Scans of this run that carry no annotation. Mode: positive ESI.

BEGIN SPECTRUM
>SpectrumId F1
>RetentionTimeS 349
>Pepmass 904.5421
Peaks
589.2983:100
590.3041:37
591.3079:23
183.1476:16
217.1400:15
246.1820:15
245.1273:11
131.1175:7
548.3558:6
556.3131:6
395.2805:6
604.2574:6
440.2155:6
543.2696:6
359.2556:6
485.2524:5
211.1382:5
417.3330:5
END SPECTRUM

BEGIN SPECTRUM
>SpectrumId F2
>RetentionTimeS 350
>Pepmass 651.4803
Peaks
337.2344:100
473.3313:18
338.2408:17
133.1004:15
201.1660:12
203.1842:11
199.0162:10
205.1591:10
165.0907:9
99.0839:9
191.1018:8
149.1309:8
367.2946:8
251.1484:7
397.3100:7
561.2532:6
255.2058:6
439.3547:6
END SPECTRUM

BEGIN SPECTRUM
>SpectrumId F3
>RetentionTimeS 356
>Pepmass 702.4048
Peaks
333.1794:100
334.1833:30
474.2605:13
287.1739:9
446.2686:5
607.2554:5
413.3734:5
587.3519:5
120.0840:5
237.1349:4
116.0734:4
229.1534:4
87.0552:4
174.0894:4
181.0164:4
147.0820:3
415.2854:3
588.3510:3
END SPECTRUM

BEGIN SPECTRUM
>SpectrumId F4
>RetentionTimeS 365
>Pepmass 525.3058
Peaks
184.0754:100
269.1655:35
270.1655:13
185.0778:12
116.0708:8
184.0414:5
106.0493:5
183.0733:4
217.0856:4
158.1057:4
145.0930:4
136.0810:4
147.1199:4
266.0847:4
123.1219:4
420.1251:4
130.0705:4
140.1514:4
END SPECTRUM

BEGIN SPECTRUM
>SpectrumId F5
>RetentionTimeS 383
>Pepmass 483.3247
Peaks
184.0724:100
104.1072:19
308.2917:11
124.9989:11
86.0974:7
299.2567:4
185.0751:4
309.3051:3
95.0863:2
END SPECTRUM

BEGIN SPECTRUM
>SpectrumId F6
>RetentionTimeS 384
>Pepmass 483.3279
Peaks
184.0724:100
308.2941:25
104.1066:16
124.9999:13
309.2992:12
185.0753:11
86.0982:6
299.2589:4
258.1041:3
308.2448:3
271.2432:3
295.2583:2
310.3187:2
123.1164:2
174.1360:2
464.3309:2
END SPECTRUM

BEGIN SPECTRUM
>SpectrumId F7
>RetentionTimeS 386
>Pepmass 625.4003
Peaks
622.0280:100
623.0322:29
540.0026:13
477.9911:8
455.9799:4
331.9540:4
475.9845:4
413.3449:4
393.9614:3
541.0183:3
478.9784:3
413.9728:3
151.0736:3
446.3612:2
175.1495:2
175.0748:2
165.0898:2
559.0211:2
END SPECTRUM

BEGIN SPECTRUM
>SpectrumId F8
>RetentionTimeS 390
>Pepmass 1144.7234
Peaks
520.3433:100
521.3449:23
522.3480:11
184.0734:7
542.3253:7
520.2656:5
217.0971:5
151.0695:4
104.1063:4
483.2418:4
102.0979:4
183.1204:3
END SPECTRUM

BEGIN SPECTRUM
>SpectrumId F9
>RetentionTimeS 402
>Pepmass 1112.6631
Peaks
496.3387:100
518.3204:40
497.3444:22
104.1085:12
498.3439:7
520.3293:4
459.2401:4
519.3403:3
479.3365:3
478.3239:3
460.2510:3
367.1364:2
480.3133:2
END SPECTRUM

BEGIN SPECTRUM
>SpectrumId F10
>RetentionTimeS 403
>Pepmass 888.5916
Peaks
518.3215:100
459.2442:19
104.1063:15
519.3287:15
184.0739:5
395.3039:4
520.3199:3
280.2818:3
460.2394:3
496.3349:3
225.1146:3
389.3099:2
478.2477:2
105.1102:2
263.1137:2
END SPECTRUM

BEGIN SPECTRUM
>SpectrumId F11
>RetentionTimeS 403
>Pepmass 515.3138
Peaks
459.2476:100
104.1066:41
146.9821:12
313.2708:10
460.2568:6
459.1471:3
86.0965:3
240.0933:2
184.0757:2
335.2545:2
END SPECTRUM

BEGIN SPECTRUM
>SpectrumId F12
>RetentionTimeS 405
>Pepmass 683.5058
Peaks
683.5053:100
227.1057:5
622.0350:5
248.1227:5
274.2237:4
307.2495:4
681.3940:4
351.2248:4
274.2695:4
681.4763:4
123.0434:3
393.2660:3
306.2326:3
471.2763:3
511.2754:3
276.0941:3
459.2734:3
118.0855:3
END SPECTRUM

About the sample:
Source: Mus musculus
Acquired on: maXis
Preparation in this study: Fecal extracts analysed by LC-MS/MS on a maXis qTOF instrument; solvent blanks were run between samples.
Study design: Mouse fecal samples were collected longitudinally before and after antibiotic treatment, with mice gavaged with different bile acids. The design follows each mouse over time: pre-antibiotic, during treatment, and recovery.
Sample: method: maXis qTOF, LC-MS/MS; time: 24 hours; treatment: antibiotics (ampicillin, vancomycin, neomycin, metronidazole) and bile acid gavage; material: feces
Study: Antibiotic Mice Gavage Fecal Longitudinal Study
